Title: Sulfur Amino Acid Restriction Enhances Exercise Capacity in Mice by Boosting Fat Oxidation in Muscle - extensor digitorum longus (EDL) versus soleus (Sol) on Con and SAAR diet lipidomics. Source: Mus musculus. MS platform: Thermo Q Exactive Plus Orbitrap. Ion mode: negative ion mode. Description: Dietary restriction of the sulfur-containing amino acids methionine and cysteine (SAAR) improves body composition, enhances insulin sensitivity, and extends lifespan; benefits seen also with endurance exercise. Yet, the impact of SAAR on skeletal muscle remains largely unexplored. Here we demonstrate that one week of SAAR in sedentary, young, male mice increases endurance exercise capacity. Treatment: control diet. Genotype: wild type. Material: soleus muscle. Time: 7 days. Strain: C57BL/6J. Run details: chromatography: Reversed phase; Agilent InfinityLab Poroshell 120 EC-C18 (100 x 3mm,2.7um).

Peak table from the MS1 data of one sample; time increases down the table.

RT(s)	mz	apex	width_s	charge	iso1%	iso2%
513	598.373	2.0e5	8	1	40	-
513	750.408	1.5e5	10	-	-	-
513	842.483	1.3e5	83	-	-	-
513	556.319	1.2e5	13	-	-	-
513	581.443	1.1e5	76	-	-	-
513	412.342	1.1e5	10	-	-	-
513	380.251	1.0e5	47	-	-	-
514	662.366	2.9e5	10	1	35	-
514	506.326	1.9e5	11	1	47	-
514	982.478	1.4e5	25	-	-	-
514	305.176	1.2e5	11	-	-	-
516	351.291	3.0e5	14	1	19	-
516	391.284	2.0e5	11	-	-	-
516	562.316	1.8e5	16	1	44	-
516	264.161	1.6e5	18	-	-	-
516	578.311	1.5e5	11	-	-	-
516	669.401	1.3e5	13	-	-	-
516	460.283	1.2e5	7	1	47	-
517	608.358	1.8e5	10	-	-	-
517	291.197	1.7e5	10	-	-	-
519	297.407	1.5e5	34	-	-	-
519	445.310	1.2e5	11	-	-	-
519	472.328	1.0e5	8	-	-	-
519	425.365	1.0e5	25	-	-	-
520	341.270	4.5e5	14	1	19	-
520	355.322	4.1e5	11	1	27	-
520	493.390	1.6e5	34	-	-	-
520	303.233	1.5e5	10	-	-	-
520	339.255	1.1e5	35	-	-	-
522	478.294	5.5e5	10	1	25	-
522	205.160	3.5e5	10	-	-	-
522	960.546	3.4e5	39	1	52	28
522	671.417	2.6e5	11	1	39	-
522	520.305	1.2e5	14	1	36	-
522	648.389	1.1e5	13	-	-	-
522	707.395	1.1e5	11	1	47	-
522	734.414	1.1e5	8	-	-	-
523	540.368	3.8e5	8	-	-	-
523	333.244	3.7e5	11	1	23	-
523	538.352	3.7e5	10	1	33	-
